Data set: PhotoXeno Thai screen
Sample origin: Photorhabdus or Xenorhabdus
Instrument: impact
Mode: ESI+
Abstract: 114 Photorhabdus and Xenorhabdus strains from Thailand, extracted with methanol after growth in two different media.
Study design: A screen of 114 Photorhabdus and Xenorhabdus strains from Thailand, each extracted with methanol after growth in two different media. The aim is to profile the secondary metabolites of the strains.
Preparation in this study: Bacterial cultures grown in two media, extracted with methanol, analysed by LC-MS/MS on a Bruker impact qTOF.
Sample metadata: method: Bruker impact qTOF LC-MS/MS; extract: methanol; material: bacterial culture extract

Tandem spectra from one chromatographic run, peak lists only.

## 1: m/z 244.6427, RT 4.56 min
[112.0860, 33], [115.0533, 10], [115.0860, 20], [118.0645, 21], [120.0797, 25], [126.1015, 14], [130.0643, 100], [132.0794, 22], [142.0644, 13], [146.0596, 28], [154.0737, 15], [157.1078, 13], [159.0917, 42], [170.0607, 34], [188.0711, 49], [225.1713, 21], [233.1592, 14], [242.1976, 14]

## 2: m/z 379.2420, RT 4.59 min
[112.0859, 2], [115.0854, 2], [126.1017, 4], [159.0917, 6], [188.0706, 8], [205.0970, 3], [230.1649, 4], [239.1869, 2], [253.1657, 2], [256.2129, 2], [284.2085, 2], [286.2057, 34], [286.7069, 10], [287.2089, 2], [301.2343, 2], [349.7210, 2], [370.7327, 2], [379.2453, 100]

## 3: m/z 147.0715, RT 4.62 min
[95.0487, 14], [96.0496, 14], [103.0542, 100], [104.0556, 19], [105.0434, 18], [107.0850, 7], [114.0332, 9], [115.0531, 11], [117.0561, 52], [118.0723, 10], [118.9240, 14], [120.9985, 16], [128.1430, 8], [129.0463, 14], [129.0727, 28], [143.0751, 8]

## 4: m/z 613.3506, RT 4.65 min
[155.0810, 11], [183.1489, 45], [211.1439, 40], [212.1028, 47], [229.1542, 9], [284.1239, 16], [286.1759, 76], [287.1791, 10], [308.1603, 9], [325.1871, 31], [379.2457, 14], [383.1924, 15], [400.2191, 11], [422.2393, 13], [497.2718, 21], [610.3547, 100], [611.3585, 28], [613.3549, 23]

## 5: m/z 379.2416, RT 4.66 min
[112.0857, 2], [115.0857, 1], [126.1019, 3], [159.0918, 5], [188.0706, 6], [205.0973, 3], [230.1648, 3], [239.1866, 2], [253.1658, 1], [256.2133, 2], [263.2030, 1], [284.2083, 1], [286.2058, 28], [286.7071, 8], [287.2086, 1], [349.7217, 2], [370.7322, 1], [379.2455, 100]

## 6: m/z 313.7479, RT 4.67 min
[100.0745, 2], [114.0902, 100], [115.0936, 7], [142.0855, 84], [143.0888, 6], [150.1290, 6], [171.1491, 5], [185.1647, 18], [188.1756, 23], [189.1791, 2], [196.1332, 8], [213.1596, 39], [214.1628, 5], [220.1677, 5], [227.1750, 4], [301.2596, 8], [313.7521, 8]

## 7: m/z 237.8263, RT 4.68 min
[112.0851, 60], [115.0844, 38], [126.1018, 26], [130.0662, 38], [132.0803, 33], [142.0625, 31], [146.0579, 27], [158.0857, 26], [159.0910, 100], [160.0948, 40], [170.0581, 25], [188.0693, 56], [188.1498, 32], [189.0743, 22], [191.1179, 28], [194.1202, 23], [225.1708, 23], [237.8302, 77]

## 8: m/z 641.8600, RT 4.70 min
[227.1390, 16], [229.1544, 4], [298.1762, 9], [314.1713, 7], [315.1748, 4], [316.1794, 3], [379.2454, 9], [379.7466, 4], [413.2393, 40], [414.2426, 10], [611.3571, 16], [611.8592, 11], [624.8378, 5], [633.3517, 100], [633.8530, 59], [634.3551, 21], [634.8547, 5], [641.8655, 28]

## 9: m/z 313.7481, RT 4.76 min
[114.0903, 100], [115.0934, 7], [142.0856, 96], [143.0892, 7], [150.1293, 6], [171.1487, 9], [185.1647, 20], [186.1682, 3], [188.1754, 29], [189.1784, 3], [196.1329, 8], [213.1595, 46], [214.1626, 6], [220.1673, 8], [227.1753, 6], [301.2598, 11], [305.2387, 2], [313.7515, 12]

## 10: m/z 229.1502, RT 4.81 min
[96.0420, 7], [98.0588, 16], [103.0534, 44], [105.0689, 15], [116.0695, 6], [120.0796, 100], [121.0844, 8], [128.0637, 5], [134.0985, 5], [142.0756, 6], [156.0994, 6], [159.0679, 5], [172.1105, 6], [180.1016, 14], [181.0967, 5], [187.0870, 6], [189.0898, 5], [202.0723, 5]

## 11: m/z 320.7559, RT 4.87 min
[103.1218, 12], [114.0903, 95], [115.0934, 6], [142.0855, 100], [143.0891, 7], [150.1290, 6], [185.1647, 23], [186.1678, 3], [196.1329, 9], [202.1912, 33], [203.1941, 4], [213.1597, 49], [214.1627, 6], [220.1675, 4], [227.1752, 6], [315.2753, 16], [316.2785, 3], [320.7597, 22]

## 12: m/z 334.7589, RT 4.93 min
[100.0746, 5], [114.0904, 100], [115.0936, 7], [131.1285, 5], [142.0857, 88], [143.0890, 6], [185.1648, 45], [186.1681, 5], [188.1753, 3], [196.1333, 2], [213.1605, 53], [214.1640, 6], [227.1761, 2], [230.1975, 18], [240.1819, 2], [326.2451, 49], [327.2480, 9], [334.7627, 18]

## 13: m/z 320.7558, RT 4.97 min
[100.1109, 19], [114.0903, 100], [115.0927, 6], [120.0798, 8], [128.1064, 7], [129.1014, 9], [142.0855, 100], [143.0896, 8], [185.1649, 17], [188.1757, 22], [196.1338, 11], [199.1806, 11], [202.1918, 14], [213.1603, 26], [227.1758, 41], [301.2595, 9], [315.2760, 7], [320.7604, 19]

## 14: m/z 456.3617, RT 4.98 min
[98.0588, 16], [120.0797, 3], [126.0543, 17], [141.1382, 3], [167.1177, 3], [169.1335, 59], [170.1367, 4], [195.1128, 5], [197.1284, 59], [198.1315, 6], [229.1544, 2], [263.1390, 92], [264.1420, 11], [360.1919, 100], [361.1949, 21]

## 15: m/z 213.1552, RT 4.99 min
[97.0641, 22], [98.0580, 100], [105.0318, 16], [114.0891, 26], [115.0531, 20], [121.0738, 22], [127.0866, 29], [138.0903, 18], [138.1268, 19], [154.0734, 55], [155.1523, 22], [163.1209, 38], [165.1007, 16], [166.1241, 31], [169.0737, 15], [183.1484, 39], [209.1300, 17], [211.1461, 20]

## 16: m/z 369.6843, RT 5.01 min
[116.0696, 16], [120.0798, 47], [127.0856, 11], [133.0608, 18], [155.0808, 46], [159.1127, 11], [183.1493, 29], [188.1427, 10], [213.0868, 46], [217.1332, 16], [230.1131, 100], [231.1161, 12], [244.1293, 13], [245.1287, 15], [252.1344, 13], [302.1497, 17], [337.2237, 32], [365.2178, 20]

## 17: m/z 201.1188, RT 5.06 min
[98.0571, 43], [98.9821, 23], [103.0535, 47], [106.9920, 25], [118.0280, 40], [118.0657, 29], [125.1146, 24], [128.0622, 25], [129.0673, 39], [130.0658, 27], [131.0486, 27], [144.0810, 53], [146.0591, 24], [154.0735, 100], [155.0810, 38], [169.1332, 33], [182.0838, 35], [197.1241, 29]

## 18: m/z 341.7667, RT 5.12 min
[100.0745, 5], [114.0902, 100], [115.0935, 6], [128.1174, 15], [142.0857, 82], [143.0889, 6], [145.1440, 8], [185.1646, 59], [186.1677, 7], [213.1594, 62], [214.1299, 11], [214.1625, 7], [227.1861, 28], [229.1546, 21], [244.2130, 33], [326.2436, 66], [327.2474, 12], [341.7708, 17]

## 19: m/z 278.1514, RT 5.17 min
[120.0798, 17], [130.0497, 13], [135.0267, 17], [141.1013, 13], [149.0995, 20], [155.1171, 10], [166.0863, 16], [178.0683, 17], [181.1016, 10], [192.0939, 43], [200.1391, 35], [201.1231, 14], [203.0854, 10], [205.1003, 14], [220.0883, 100], [221.0902, 15], [228.1346, 22], [235.1108, 17]

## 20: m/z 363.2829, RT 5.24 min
[114.0906, 57], [116.0695, 8], [142.0854, 100], [143.0888, 10], [171.1483, 7], [185.1646, 34], [188.1756, 36], [213.1596, 58], [214.1629, 9], [227.1757, 8], [263.1387, 7], [289.1546, 6], [316.1654, 42], [317.1694, 10], [326.2441, 69], [327.2469, 11], [345.1449, 6], [363.2865, 41]

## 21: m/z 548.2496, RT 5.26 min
[126.0540, 3], [155.0809, 2], [155.1174, 3], [195.1126, 2], [200.1392, 16], [228.1344, 6], [229.1546, 43], [247.1111, 5], [325.1870, 3], [326.2073, 100]

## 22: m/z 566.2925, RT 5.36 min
[116.0700, 39], [120.0789, 16], [183.1495, 26], [211.1436, 29], [212.1405, 14], [215.1383, 12], [229.1546, 62], [230.1145, 22], [244.1296, 15], [262.1384, 12], [263.1395, 12], [326.2073, 100], [327.2098, 18], [337.1864, 12], [359.1891, 21], [360.1938, 16], [457.2497, 19], [566.2980, 47]

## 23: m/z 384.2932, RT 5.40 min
[114.0905, 55], [116.0699, 15], [120.0796, 6], [142.0857, 69], [171.1495, 7], [185.1645, 70], [196.1323, 6], [199.1442, 5], [213.1603, 83], [214.1640, 6], [229.0971, 8], [230.1981, 9], [278.2202, 17], [312.2364, 12], [326.2436, 100], [327.2481, 22], [329.2654, 27], [384.2969, 31]

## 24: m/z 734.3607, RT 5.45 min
[120.0797, 18], [217.1322, 18], [229.1536, 16], [233.1284, 9], [244.1295, 75], [245.1295, 19], [261.1223, 17], [314.1704, 20], [326.2067, 19], [326.2440, 18], [348.0717, 11], [360.1928, 13], [408.1891, 12], [413.2408, 9], [730.3776, 13], [731.3714, 9], [732.3992, 9], [734.3663, 100]

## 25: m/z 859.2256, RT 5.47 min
[136.0611, 70], [137.0637, 4], [348.0704, 100], [349.0732, 12], [350.0755, 2], [410.0261, 5], [540.0349, 9], [859.2289, 6]

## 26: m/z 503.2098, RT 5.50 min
[116.0699, 2], [130.0643, 11], [146.0594, 2], [148.0601, 3], [159.0919, 3], [183.0916, 11], [184.0757, 49], [185.0792, 6], [188.0708, 7], [199.1073, 3], [229.0973, 100], [230.1022, 12], [231.1102, 2], [257.0921, 4], [283.1443, 4], [328.1655, 4], [356.1612, 3], [503.2134, 5]

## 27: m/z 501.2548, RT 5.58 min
[116.0697, 4], [120.0801, 3], [133.0602, 4], [136.0748, 2], [155.0808, 4], [183.1493, 5], [213.0874, 10], [229.0964, 5], [229.1549, 12], [230.1135, 100], [231.1160, 10], [233.1285, 2], [261.1220, 3], [337.2215, 7], [365.2182, 4], [408.1916, 2], [501.2592, 4]

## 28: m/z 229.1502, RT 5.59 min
[95.0844, 100], [96.0869, 8], [97.9667, 8], [98.0590, 11], [102.0540, 30], [103.0554, 10], [105.0446, 7], [106.0749, 8], [120.0662, 44], [125.0687, 13], [130.0400, 8], [135.0885, 10], [158.0813, 7], [180.0901, 10], [181.0766, 10], [181.0961, 16], [182.0831, 20], [225.1371, 12]

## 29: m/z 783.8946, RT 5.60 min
[136.0751, 23], [217.1336, 35], [229.1541, 100], [230.1580, 15], [235.1432, 38], [244.1291, 91], [245.1295, 51], [263.1389, 30], [302.1495, 14], [360.1934, 34], [530.2969, 72], [530.7774, 31], [531.2960, 27], [554.3190, 12], [652.8345, 80], [653.3373, 54], [653.8386, 29], [783.9009, 88]

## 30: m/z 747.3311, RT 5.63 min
[116.0694, 14], [155.0813, 14], [203.1207, 25], [217.1337, 28], [229.1549, 100], [230.1577, 14], [244.1290, 18], [244.1654, 68], [245.1277, 21], [263.1389, 18], [293.1128, 19], [326.2068, 19], [357.1126, 16], [360.1916, 61], [361.1956, 16], [369.1123, 18], [447.2238, 13], [747.3353, 55]

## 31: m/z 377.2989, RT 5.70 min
[114.0907, 36], [116.0697, 84], [120.0799, 38], [142.0855, 82], [159.0907, 32], [171.1496, 39], [185.1649, 27], [188.0696, 33], [202.1916, 57], [205.0971, 26], [213.1596, 60], [220.1442, 35], [229.1515, 90], [233.1653, 27], [285.6903, 100], [286.1922, 41], [326.2444, 75], [377.2996, 28]

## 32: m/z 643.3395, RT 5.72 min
[132.0798, 17], [167.0810, 8], [201.1386, 32], [217.1334, 22], [229.1546, 100], [230.1574, 13], [252.0965, 7], [257.1284, 39], [258.1314, 7], [270.1092, 19], [326.2439, 6], [360.1919, 7], [389.1818, 23], [395.2288, 8], [411.2024, 7], [417.1775, 15], [639.3494, 15], [640.3556, 11]

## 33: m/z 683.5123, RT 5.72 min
[116.0686, 9], [183.1490, 28], [196.1332, 8], [211.1440, 26], [213.1599, 11], [229.1558, 12], [326.2072, 14], [326.2437, 44], [358.1964, 29], [360.1934, 12], [425.1911, 12], [439.3279, 34], [440.3289, 9], [532.3084, 31], [533.3130, 12], [679.3769, 100], [680.3788, 52], [681.4112, 20]

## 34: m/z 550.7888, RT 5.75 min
[133.0596, 4], [136.0749, 10], [155.0812, 3], [183.1496, 4], [213.0872, 6], [217.1328, 6], [230.1135, 100], [231.1166, 9], [235.1440, 12], [245.1290, 5], [252.1344, 3], [263.1386, 9], [326.2076, 4], [337.2236, 10], [360.1914, 3], [365.2186, 13], [399.2035, 3], [419.7254, 6]

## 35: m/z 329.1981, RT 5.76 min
[120.0797, 58], [121.0828, 7], [166.0861, 23], [169.1333, 18], [171.1491, 68], [172.1531, 7], [184.1387, 36], [197.1284, 24], [198.1355, 7], [199.1440, 100], [200.1478, 12], [228.1594, 9], [263.1388, 39], [264.1411, 7], [280.2018, 11], [296.1968, 19], [298.2122, 35], [324.1915, 10]

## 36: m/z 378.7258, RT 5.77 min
[100.0740, 2], [116.0700, 4], [120.0801, 5], [130.0638, 2], [159.0917, 6], [170.0931, 3], [188.0706, 7], [205.0970, 3], [211.1071, 4], [220.1428, 6], [229.1479, 21], [233.1630, 4], [256.1656, 3], [285.6894, 36], [286.1913, 10], [286.6955, 3], [300.2037, 3], [378.7296, 100]

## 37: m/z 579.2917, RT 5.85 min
[116.0703, 7], [183.1500, 5], [212.1035, 9], [229.1549, 100], [230.1138, 6], [230.1572, 12], [263.1391, 4], [288.1214, 4], [302.1511, 5], [326.2078, 46], [327.2104, 10], [435.2941, 6], [440.2490, 10], [465.2228, 4], [570.7845, 14], [571.2840, 9], [577.2976, 6], [579.2964, 14]

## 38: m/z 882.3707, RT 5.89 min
[136.0743, 17], [183.1498, 19], [201.1261, 12], [217.1340, 21], [229.1546, 48], [230.1150, 18], [233.1277, 16], [244.1304, 27], [245.1288, 17], [250.1431, 23], [300.1929, 17], [326.2086, 23], [337.2241, 16], [358.1703, 13], [360.1900, 37], [425.1929, 100], [426.1956, 25], [480.2780, 17]

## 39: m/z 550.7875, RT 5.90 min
[116.0691, 17], [136.0756, 15], [155.0813, 9], [197.1283, 9], [211.1446, 21], [229.1547, 24], [230.1134, 44], [231.0977, 100], [235.1443, 22], [239.1754, 9], [244.1290, 12], [263.1390, 16], [312.1916, 10], [326.2072, 27], [337.2228, 19], [365.2195, 13], [435.2941, 10], [439.2910, 17]

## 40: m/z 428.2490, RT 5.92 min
[169.1334, 13], [197.1285, 26], [199.1077, 26], [250.1436, 23], [263.1390, 100], [264.1421, 16], [296.1970, 30], [297.1869, 53], [297.6885, 16], [298.1764, 63], [326.2438, 17], [360.1915, 63], [361.1947, 13], [369.2490, 15], [395.2658, 13], [397.2443, 75], [398.2477, 16], [425.1922, 27]

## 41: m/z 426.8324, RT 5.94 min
[169.1336, 11], [171.1128, 13], [197.1282, 23], [199.1076, 22], [250.1434, 9], [263.1390, 100], [264.1422, 14], [296.1965, 27], [297.1871, 58], [297.6880, 21], [298.1764, 57], [360.1917, 59], [361.1948, 13], [369.2493, 12], [395.2653, 13], [397.2442, 70], [398.2477, 15], [425.1922, 17]

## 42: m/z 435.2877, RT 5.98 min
[116.0698, 80], [169.1339, 21], [171.1133, 26], [197.1286, 18], [199.1068, 22], [229.1550, 16], [263.1400, 16], [285.1208, 16], [339.1952, 18], [360.1920, 31], [382.1732, 30], [388.7195, 100], [389.2225, 35], [413.2787, 24], [417.2232, 13], [417.7230, 11], [418.2190, 18], [435.2936, 12]

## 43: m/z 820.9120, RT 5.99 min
[116.0700, 18], [183.1473, 13], [217.1332, 23], [226.1190, 24], [229.1541, 39], [244.1298, 48], [245.1297, 20], [263.1393, 18], [326.2043, 41], [337.2247, 13], [341.1472, 16], [358.1717, 100], [360.1902, 97], [361.1940, 21], [365.2210, 20], [428.2531, 13], [440.2497, 26], [496.3111, 13]

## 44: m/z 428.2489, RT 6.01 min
[169.1336, 12], [171.1126, 13], [197.1285, 24], [199.1076, 23], [263.1390, 100], [264.1420, 15], [296.1970, 24], [297.1869, 60], [297.6880, 20], [298.1767, 52], [345.7131, 12], [360.1917, 66], [361.1948, 13], [369.2498, 12], [395.2653, 13], [397.2444, 58], [398.2484, 13], [428.2529, 10]

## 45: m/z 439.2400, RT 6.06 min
[116.0699, 49], [169.1339, 19], [171.1133, 22], [183.1492, 25], [185.1639, 16], [199.1071, 18], [211.1435, 39], [229.1545, 67], [265.1556, 21], [324.2282, 16], [326.2415, 20], [360.1914, 35], [382.1732, 25], [388.7189, 69], [389.2227, 40], [417.2258, 18], [421.2572, 16], [439.2445, 100]

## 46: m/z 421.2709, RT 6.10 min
[102.0896, 1], [116.0699, 1], [126.1016, 1], [149.0229, 4], [159.0925, 3], [188.0708, 3], [205.0978, 2], [232.1336, 2], [238.1546, 2], [250.1434, 4], [253.1653, 1], [255.1811, 2], [272.1951, 2], [328.2346, 20], [328.7364, 7], [329.2373, 2], [407.1805, 1], [421.2745, 100]

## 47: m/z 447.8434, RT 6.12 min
[114.0904, 9], [116.0698, 17], [120.0791, 5], [136.0751, 5], [142.0854, 12], [185.1654, 21], [196.1317, 7], [213.1599, 34], [214.1628, 6], [229.1549, 8], [230.1138, 4], [326.2435, 100], [327.2461, 17], [341.7709, 10], [342.2735, 5], [430.2699, 4], [439.3289, 10], [447.8477, 7]

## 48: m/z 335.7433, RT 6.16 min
[120.0800, 5], [129.1014, 31], [130.0855, 28], [147.1121, 58], [148.1162, 8], [171.1490, 100], [172.1518, 8], [185.1646, 51], [186.1672, 7], [199.1442, 51], [200.1468, 5], [213.1590, 58], [214.1620, 7], [242.1859, 9], [260.1964, 84], [261.2007, 9], [312.2278, 12], [326.2437, 5]

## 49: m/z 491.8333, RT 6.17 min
[116.0695, 27], [131.1180, 7], [143.1165, 6], [171.1127, 5], [185.1282, 50], [185.1642, 5], [213.1587, 11], [242.1493, 6], [244.1294, 5], [256.2017, 12], [258.1454, 5], [275.1715, 9], [284.1970, 18], [355.2710, 9], [383.2646, 9], [388.2557, 15], [487.3228, 8], [491.8367, 100]

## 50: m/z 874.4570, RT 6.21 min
[134.0706, 34], [183.1504, 32], [211.1444, 43], [229.1531, 88], [247.1558, 36], [275.1507, 48], [326.2066, 71], [358.1749, 28], [360.1913, 47], [408.1869, 55], [441.3001, 34], [452.1805, 30], [521.2719, 56], [549.2677, 93], [550.2669, 41], [600.3491, 48], [759.3965, 28], [874.4606, 100]

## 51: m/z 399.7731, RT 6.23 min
[110.0714, 22], [116.0699, 100], [120.0794, 53], [128.0695, 63], [130.0844, 17], [166.0837, 17], [171.1491, 25], [197.1276, 23], [199.1425, 31], [213.1612, 25], [222.1217, 17], [229.1536, 39], [243.1329, 31], [350.1245, 22], [384.2205, 17], [385.2122, 21], [396.1288, 36], [398.2055, 27]

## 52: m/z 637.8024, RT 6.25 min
[110.0708, 10], [116.0692, 15], [136.0754, 45], [187.0897, 14], [229.1545, 20], [235.1187, 16], [326.2076, 27], [376.1865, 7], [392.6926, 7], [437.2076, 8], [474.2252, 12], [485.7372, 22], [486.2365, 10], [567.2680, 17], [567.7740, 9], [623.8120, 13], [624.3107, 10], [637.8073, 100]

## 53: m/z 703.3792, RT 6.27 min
[104.0522, 8], [116.0697, 9], [129.1009, 7], [147.1118, 12], [183.1501, 7], [217.1323, 22], [229.1548, 13], [244.1656, 100], [245.1285, 15], [245.1685, 12], [263.1388, 19], [313.1566, 9], [326.2079, 8], [360.1922, 54], [361.1941, 9], [473.2764, 14], [488.2864, 32], [703.3829, 48]

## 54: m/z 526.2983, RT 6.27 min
[105.0334, 20], [116.0699, 33], [120.0789, 20], [155.0813, 19], [158.0838, 19], [171.0923, 19], [181.0957, 32], [183.1470, 25], [215.1393, 77], [227.1550, 67], [229.1550, 100], [244.1295, 19], [255.1130, 18], [301.9801, 20], [312.1703, 37], [395.2297, 32], [413.2181, 37], [526.3035, 42]

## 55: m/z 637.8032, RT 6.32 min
[116.0695, 27], [136.0751, 55], [229.1552, 24], [230.1149, 9], [235.1197, 20], [326.2075, 17], [437.2094, 9], [474.2238, 9], [485.7354, 18], [486.2383, 10], [556.2731, 10], [556.7759, 11], [567.2700, 17], [567.7714, 9], [568.2698, 9], [623.8117, 13], [624.3071, 9], [637.8065, 100]

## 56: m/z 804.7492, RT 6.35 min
[120.0802, 10], [155.1167, 13], [203.1210, 57], [221.1290, 6], [231.1173, 60], [232.1202, 6], [249.1223, 8], [326.2072, 8], [360.1915, 6], [378.1835, 14], [479.2325, 17], [522.3044, 7], [723.3601, 11], [727.7183, 6], [754.3900, 7], [755.3947, 6], [779.9022, 7], [804.7548, 100]

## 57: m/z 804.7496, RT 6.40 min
[155.1176, 29], [203.1216, 38], [221.0918, 30], [229.1551, 26], [231.1180, 29], [303.1917, 43], [326.2069, 51], [360.1902, 33], [461.2079, 64], [462.2110, 21], [487.1861, 91], [503.1822, 45], [503.2850, 70], [504.1815, 21], [504.2920, 22], [505.1957, 100], [506.1972, 28], [804.7598, 60]

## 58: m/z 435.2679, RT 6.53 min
[116.0695, 2], [159.0916, 3], [188.0706, 4], [205.0972, 2], [290.7134, 3], [320.2368, 16], [320.7384, 5], [383.7509, 3], [404.7644, 3], [413.2775, 100], [413.7787, 45], [414.2803, 12], [414.7810, 3], [435.2722, 4]

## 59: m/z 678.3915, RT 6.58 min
[116.0703, 25], [183.1487, 27], [185.1089, 20], [211.1425, 28], [212.1191, 67], [229.1545, 100], [232.1325, 22], [253.1536, 24], [263.1390, 21], [325.2014, 34], [326.2080, 35], [353.1979, 86], [354.1997, 21], [360.1918, 31], [409.2470, 21], [449.1909, 52], [467.2025, 20], [678.3943, 57]

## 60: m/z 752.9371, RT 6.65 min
[229.1517, 2], [263.1397, 10], [264.1429, 3], [360.1917, 100], [361.1954, 23], [362.1988, 3], [459.2605, 4], [488.2568, 2], [622.3801, 2]

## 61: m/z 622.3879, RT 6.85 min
[116.0694, 11], [120.0794, 28], [147.1133, 9], [213.1227, 15], [221.0920, 10], [229.1543, 11], [233.1657, 32], [258.1443, 8], [261.1606, 10], [275.1712, 8], [326.2091, 12], [359.0886, 10], [388.2563, 28], [389.2576, 8], [492.3177, 17], [492.8190, 14], [548.8588, 8], [622.3926, 100]

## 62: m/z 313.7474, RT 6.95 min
[105.0686, 14], [114.0910, 16], [120.0816, 16], [133.0589, 18], [136.9743, 19], [149.1315, 20], [158.0828, 14], [167.0598, 100], [185.0707, 21], [195.0551, 18], [196.0739, 16], [201.0364, 14], [213.0660, 28], [218.0517, 17], [239.1079, 25], [243.0459, 24], [250.0956, 15], [273.1218, 17]

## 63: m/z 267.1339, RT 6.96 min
[96.0413, 23], [113.9627, 23], [115.0550, 23], [131.0853, 19], [134.9781, 22], [147.0778, 18], [152.0694, 26], [167.0600, 19], [168.0611, 20], [178.0755, 26], [192.0921, 21], [199.0730, 22], [206.0760, 31], [207.0808, 29], [210.0667, 21], [223.0804, 36], [225.0896, 100], [251.0810, 23]

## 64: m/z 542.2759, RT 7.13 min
[116.0696, 100], [117.0714, 6], [120.0799, 7], [136.0745, 23], [155.0821, 5], [183.1483, 15], [211.1444, 7], [213.0879, 7], [229.1544, 16], [284.1583, 7], [312.1541, 7], [337.2222, 16], [437.2110, 15], [437.7142, 7], [475.2169, 9], [485.7357, 10], [528.2755, 6], [528.7877, 7]

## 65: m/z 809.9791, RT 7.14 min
[120.0797, 12], [126.0542, 10], [183.1481, 6], [195.1119, 5], [211.1432, 9], [217.1325, 11], [229.1542, 4], [245.1285, 8], [279.1696, 7], [308.1959, 4], [342.1813, 9], [360.1906, 9], [361.1971, 5], [376.2241, 11], [473.2764, 100], [474.2788, 26], [638.3493, 5], [751.4308, 5]

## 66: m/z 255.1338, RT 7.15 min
[95.0473, 15], [97.9929, 12], [101.9480, 16], [103.0548, 43], [107.0473, 78], [129.0680, 27], [134.9553, 36], [135.0432, 100], [136.0517, 15], [152.0605, 44], [153.0676, 25], [155.0589, 12], [165.0692, 60], [166.0752, 17], [167.0859, 48], [176.0619, 15], [177.0699, 23], [213.0920, 52]

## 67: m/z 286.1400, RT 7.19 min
[95.0839, 27], [105.0680, 47], [117.0714, 39], [128.0678, 56], [152.9463, 78], [181.0648, 44], [183.1529, 31], [187.0062, 26], [191.0806, 27], [192.0893, 37], [193.0967, 55], [194.0984, 38], [209.0569, 48], [211.1444, 100], [221.0899, 44], [241.1215, 27], [257.0335, 32], [268.2029, 29]

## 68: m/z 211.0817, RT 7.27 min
[98.0588, 11], [114.0894, 2], [115.0534, 27], [116.0556, 3], [117.0569, 2], [138.1263, 4], [140.0492, 20], [142.0652, 4], [154.0717, 5], [166.0637, 9], [167.0604, 33], [168.0681, 15], [169.0761, 100], [170.0794, 17], [183.1496, 2], [192.0674, 13], [193.0762, 69], [194.0785, 10]

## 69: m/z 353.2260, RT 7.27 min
[95.0834, 9], [96.0801, 15], [105.0677, 14], [120.0829, 11], [136.9712, 11], [149.0186, 9], [166.9987, 10], [180.0858, 9], [182.1543, 9], [214.9934, 9], [219.0439, 10], [235.0589, 9], [256.0921, 11], [265.1190, 9], [271.0904, 9], [309.1743, 10], [351.1982, 16], [353.2292, 100]

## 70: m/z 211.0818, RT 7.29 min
[98.0584, 7], [115.0532, 34], [116.0559, 4], [139.0526, 3], [140.0487, 16], [141.0530, 3], [142.0649, 6], [154.0727, 5], [166.0655, 4], [167.0603, 26], [168.0672, 10], [169.0760, 100], [170.0792, 10], [183.1490, 3], [185.0709, 2], [192.0690, 9], [193.0763, 69], [194.0791, 10]

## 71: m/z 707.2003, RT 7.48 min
[130.0500, 4], [194.0784, 3], [211.0197, 3], [220.0971, 9], [229.1519, 3], [233.1055, 4], [265.0314, 5], [283.1202, 4], [306.1503, 4], [308.0909, 4], [324.1594, 100], [325.1633, 20], [326.2070, 4], [340.0632, 5], [356.1314, 29], [357.1365, 6], [360.1925, 4], [439.2896, 3]

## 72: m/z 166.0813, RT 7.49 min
[95.0303, 33], [97.9928, 39], [102.0448, 18], [102.9663, 16], [103.0536, 100], [104.9938, 19], [105.0412, 19], [107.9797, 18], [108.9609, 15], [115.0544, 15], [120.0795, 61], [121.0378, 19], [121.0787, 37], [122.0600, 17], [123.0066, 58], [133.0790, 14], [134.9193, 24], [150.0881, 15]

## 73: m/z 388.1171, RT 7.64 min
[95.0836, 7], [97.0635, 7], [136.9738, 100], [138.9705, 9], [149.0221, 24], [154.9847, 8], [187.0134, 7], [204.0630, 6], [214.9875, 15], [230.9553, 12], [231.0118, 7], [232.9960, 6], [239.1097, 6], [243.1990, 6], [248.9692, 10], [308.9770, 6], [341.1808, 6], [385.1235, 33]

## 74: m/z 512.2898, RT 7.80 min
[131.0484, 7], [159.0917, 15], [188.0702, 17], [190.0340, 7], [205.0980, 11], [263.0471, 12], [277.0440, 8], [339.7079, 8], [348.7148, 17], [349.2137, 7], [350.1744, 8], [363.2126, 7], [392.1951, 7], [409.2232, 10], [410.2337, 7], [419.2499, 15], [419.7596, 12], [512.2929, 100]
